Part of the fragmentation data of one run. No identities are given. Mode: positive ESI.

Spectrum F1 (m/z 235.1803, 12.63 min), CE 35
Masse 86.100, Int. 100

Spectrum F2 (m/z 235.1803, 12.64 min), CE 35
Masse 86.104, Int. 100

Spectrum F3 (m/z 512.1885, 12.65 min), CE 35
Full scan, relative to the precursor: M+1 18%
Masse 332.155, Int. 100
Masse 350.124, Int. 79
Masse 286.202, Int. 10
Masse 314.114, Int. 10
Masse 494.129, Int. 8
Masse 156.082, Int. 6

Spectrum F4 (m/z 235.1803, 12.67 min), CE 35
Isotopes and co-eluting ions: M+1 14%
Masse 217.113, Int. 100
Masse 179.067, Int. 57
Masse 175.161, Int. 16
Masse 194.899, Int. 15
Masse 188.948, Int. 13
Masse 187.127, Int. 11
Masse 214.976, Int. 9
Masse 214.114, Int. 8
Masse 218.145, Int. 7
Masse 145.026, Int. 6
Masse 192.873, Int. 6
Masse 140.161, Int. 5
Masse 162.194, Int. 4

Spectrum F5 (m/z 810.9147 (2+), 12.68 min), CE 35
Masse 736.581, Int. 100
Masse 680.059, Int. 53
Masse 1164.540, Int. 16
Masse 666.053, Int. 15
Masse 787.886, Int. 12
Masse 1165.547, Int. 10
Masse 788.523, Int. 9
Masse 793.256, Int. 8
Masse 1221.554, Int. 8
Masse 737.466, Int. 7
Masse 1065.462, Int. 7
Masse 722.958, Int. 7
Masse 722.354, Int. 6
Masse 680.995, Int. 5
Masse 727.689, Int. 5
Masse 1222.544, Int. 4
Masse 1066.524, Int. 4
Masse 801.701, Int. 4
Masse 994.451, Int. 4

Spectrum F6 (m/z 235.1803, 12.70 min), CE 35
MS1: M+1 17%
Masse 86.079, Int. 100

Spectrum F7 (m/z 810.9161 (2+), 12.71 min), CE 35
Masse 736.394, Int. 100
Masse 680.047, Int. 76
Masse 736.998, Int. 72
Masse 788.123, Int. 29
Masse 1164.545, Int. 27
Masse 666.051, Int. 24
Masse 722.620, Int. 21
Masse 793.588, Int. 14
Masse 1165.577, Int. 14
Masse 1065.432, Int. 12
Masse 1221.553, Int. 12
Masse 680.927, Int. 8
Masse 1222.575, Int. 7
Masse 801.632, Int. 6
Masse 727.692, Int. 6
Masse 994.430, Int. 5
Masse 1066.424, Int. 5
Masse 792.789, Int. 4
Masse 308.274, Int. 4
Masse 995.451, Int. 4
Masse 789.072, Int. 3

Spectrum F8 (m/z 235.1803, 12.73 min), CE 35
Masse 86.088, Int. 100

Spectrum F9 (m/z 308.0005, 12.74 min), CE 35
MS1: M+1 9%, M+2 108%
Masse 280.078, Int. 100
Masse 243.998, Int. 89
Masse 265.963, Int. 52
Masse 202.013, Int. 28
Masse 244.996, Int. 14
Masse 209.162, Int. 10
Masse 174.995, Int. 8
Masse 208.061, Int. 7
Masse 180.153, Int. 3

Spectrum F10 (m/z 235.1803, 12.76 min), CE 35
Masse 86.090, Int. 100

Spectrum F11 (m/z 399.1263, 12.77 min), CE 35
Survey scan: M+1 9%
Masse 325.242, Int. 100
Masse 369.157, Int. 85
Masse 203.079, Int. 31
Masse 337.155, Int. 15
Masse 381.152, Int. 14
Masse 355.173, Int. 7
Masse 237.154, Int. 6
Masse 219.104, Int. 5

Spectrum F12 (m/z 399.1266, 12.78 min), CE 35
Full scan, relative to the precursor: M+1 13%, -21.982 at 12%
Masse 325.195, Int. 100
Masse 369.115, Int. 79
Masse 203.062, Int. 29
Masse 381.222, Int. 15
Masse 337.265, Int. 14
Masse 355.254, Int. 6
Masse 237.154, Int. 5
Masse 219.131, Int. 5

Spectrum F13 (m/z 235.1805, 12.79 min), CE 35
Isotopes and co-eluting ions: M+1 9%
Masse 86.067, Int. 100

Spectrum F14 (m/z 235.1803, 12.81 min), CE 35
Masse 86.096, Int. 100

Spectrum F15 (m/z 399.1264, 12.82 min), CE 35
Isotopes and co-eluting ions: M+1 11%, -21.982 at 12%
Masse 325.145, Int. 100
Masse 369.192, Int. 82
Masse 203.065, Int. 33
Masse 381.136, Int. 15
Masse 337.146, Int. 14
Masse 355.252, Int. 7
Masse 237.080, Int. 6
Masse 219.120, Int. 6

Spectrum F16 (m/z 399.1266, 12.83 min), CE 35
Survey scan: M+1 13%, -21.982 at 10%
Masse 325.175, Int. 100
Masse 369.113, Int. 77
Masse 203.069, Int. 29
Masse 381.184, Int. 13
Masse 337.172, Int. 13
Masse 237.118, Int. 7
Masse 355.156, Int. 6
Masse 219.052, Int. 5

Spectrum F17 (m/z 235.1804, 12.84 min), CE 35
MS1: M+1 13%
Masse 86.090, Int. 100

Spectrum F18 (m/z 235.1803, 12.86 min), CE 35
Masse 86.087, Int. 100

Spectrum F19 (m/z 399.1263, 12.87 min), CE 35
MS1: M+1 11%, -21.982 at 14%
Masse 325.135, Int. 100
Masse 369.130, Int. 83
Masse 203.040, Int. 32
Masse 381.246, Int. 17
Masse 337.196, Int. 15
Masse 237.185, Int. 7
Masse 355.195, Int. 5
Masse 219.116, Int. 4

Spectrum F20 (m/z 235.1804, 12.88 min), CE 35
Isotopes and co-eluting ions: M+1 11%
Masse 86.105, Int. 100

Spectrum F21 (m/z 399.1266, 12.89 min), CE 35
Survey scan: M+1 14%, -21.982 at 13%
Masse 325.159, Int. 100
Masse 369.135, Int. 75
Masse 203.072, Int. 32
Masse 381.130, Int. 23
Masse 337.170, Int. 15
Masse 237.176, Int. 8
Masse 355.170, Int. 7
Masse 219.105, Int. 5

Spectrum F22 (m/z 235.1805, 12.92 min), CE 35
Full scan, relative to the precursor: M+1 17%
Masse 86.092, Int. 100

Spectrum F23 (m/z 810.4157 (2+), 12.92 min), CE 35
Masse 736.576, Int. 100
Masse 679.823, Int. 30
Masse 680.481, Int. 28
Masse 1164.469, Int. 18
Masse 788.085, Int. 17
Masse 666.097, Int. 16
Masse 722.612, Int. 15
Masse 1165.542, Int. 10
Masse 737.446, Int. 8
Masse 793.318, Int. 8
Masse 1065.440, Int. 8
Masse 1221.543, Int. 7
Masse 1222.576, Int. 5
Masse 994.436, Int. 5
Masse 727.723, Int. 5
Masse 801.715, Int. 4
Masse 1066.465, Int. 4

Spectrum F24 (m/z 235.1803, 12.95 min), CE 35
Masse 86.085, Int. 100

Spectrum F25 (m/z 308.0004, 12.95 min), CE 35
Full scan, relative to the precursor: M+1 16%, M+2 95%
Masse 280.026, Int. 100
Masse 244.047, Int. 90
Masse 265.965, Int. 49
Masse 202.065, Int. 29
Masse 245.073, Int. 12
Masse 209.100, Int. 10
Masse 175.022, Int. 9
Masse 208.100, Int. 8
Masse 180.099, Int. 3
Masse 237.976, Int. 3

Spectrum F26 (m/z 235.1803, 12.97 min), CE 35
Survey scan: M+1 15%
Masse 86.112, Int. 100

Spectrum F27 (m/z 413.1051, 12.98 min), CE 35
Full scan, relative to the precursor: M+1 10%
Masse 395.089, Int. 100
Masse 233.081, Int. 51
Masse 203.072, Int. 18
Masse 369.218, Int. 11
Masse 251.048, Int. 9
Masse 185.036, Int. 6
Masse 215.108, Int. 6

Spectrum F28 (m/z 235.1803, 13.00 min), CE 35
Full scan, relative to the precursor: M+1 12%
Masse 86.073, Int. 100

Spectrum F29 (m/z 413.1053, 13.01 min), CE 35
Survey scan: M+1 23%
Masse 395.087, Int. 100
Masse 233.097, Int. 52
Masse 203.082, Int. 18
Masse 251.071, Int. 9
Masse 369.210, Int. 8
Masse 185.032, Int. 6
Masse 215.153, Int. 6

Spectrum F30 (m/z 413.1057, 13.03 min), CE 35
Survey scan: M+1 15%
Masse 395.090, Int. 100
Masse 233.108, Int. 55
Masse 203.052, Int. 17
Masse 369.128, Int. 9
Masse 251.114, Int. 7
Masse 185.118, Int. 7
Masse 215.042, Int. 7

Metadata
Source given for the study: Eucommia ulmoides
MS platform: LTQ-FT (Thermo Fisher Scientific)
This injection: organism: Eucommia ulmoides; tissue: leaf; isolate: KDRI2022_SE33_EU0001
Data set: Eucommia ulmoides leaf metabolite analysis
Repository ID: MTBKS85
